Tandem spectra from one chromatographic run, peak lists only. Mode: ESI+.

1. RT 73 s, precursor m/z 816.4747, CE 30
strong (>30%): 80.9483 82.9456 96.9223 98.9190 112.8962 114.8941 191.0407 203.0515
medium (5-30%): 164.0299 274.7903 302.8288 304.8272 362.7844 446.7683

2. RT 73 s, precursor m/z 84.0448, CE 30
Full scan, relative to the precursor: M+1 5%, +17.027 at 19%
strong (>30%): 56.0503 84.0454

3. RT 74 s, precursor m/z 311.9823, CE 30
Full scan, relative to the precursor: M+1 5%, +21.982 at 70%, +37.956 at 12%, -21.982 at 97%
strong (>30%): 164.9299
medium (5-30%): 191.0407 192.0240 214.0056

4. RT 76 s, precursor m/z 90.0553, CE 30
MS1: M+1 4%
strong (>30%): 72.0817 90.0555
medium (5-30%): 61.0293

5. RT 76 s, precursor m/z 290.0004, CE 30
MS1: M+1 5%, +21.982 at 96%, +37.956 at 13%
strong (>30%): 142.9487 192.0238
medium (5-30%): 124.9376 169.9852 174.0135 174.9974 191.0408
weak (<5%): 62.9828

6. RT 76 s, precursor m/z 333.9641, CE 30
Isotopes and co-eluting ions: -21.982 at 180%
strong (>30%): 164.9299 214.0055
medium (5-30%): 142.9486 333.9653
weak (<5%): 315.9562

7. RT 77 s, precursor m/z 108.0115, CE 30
strong (>30%): 80.0503 81.0340
medium (5-30%): 53.0394

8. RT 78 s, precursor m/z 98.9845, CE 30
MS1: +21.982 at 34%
strong (>30%): 98.9845
weak (<5%): 80.9746

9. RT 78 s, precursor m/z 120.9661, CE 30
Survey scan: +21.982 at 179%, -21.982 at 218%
strong (>30%): 56.0503 74.0608
medium (5-30%): 84.0454 102.0552

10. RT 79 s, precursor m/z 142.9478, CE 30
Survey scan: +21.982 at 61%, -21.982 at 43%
strong (>30%): 124.9376
medium (5-30%): 55.0118 70.4528 71.1796 135.2279 136.4562

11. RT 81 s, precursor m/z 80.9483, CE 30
strong (>30%): 80.9483
weak (<5%): 53.0394 63.0007 65.0022 65.9946 78.0866 79.0550

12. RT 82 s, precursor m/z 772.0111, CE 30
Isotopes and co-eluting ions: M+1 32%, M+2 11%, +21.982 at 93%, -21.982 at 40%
strong (>30%): 358.9295 470.9601 562.0044 674.0381
medium (5-30%): 80.9480 164.9299 244.8950 318.9332 328.0146 350.9945 425.9909 447.9710 631.0303 675.0342

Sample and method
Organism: Homo sapiens
Acquired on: Agilent 6545 QTOF
Preparation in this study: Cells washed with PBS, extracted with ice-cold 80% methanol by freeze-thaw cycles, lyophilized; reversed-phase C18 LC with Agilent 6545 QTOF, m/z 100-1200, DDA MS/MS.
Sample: genotype: KDM2B knockdown (shKDM2B); material: breast cancer cells; extract: 80% methanol; strain: MDA-MB-231; chromatography: Reversed phase; Agilent InfityLab Poroshell 120 SB-C18 (100 x 2.1mm, 2.7um)
Study: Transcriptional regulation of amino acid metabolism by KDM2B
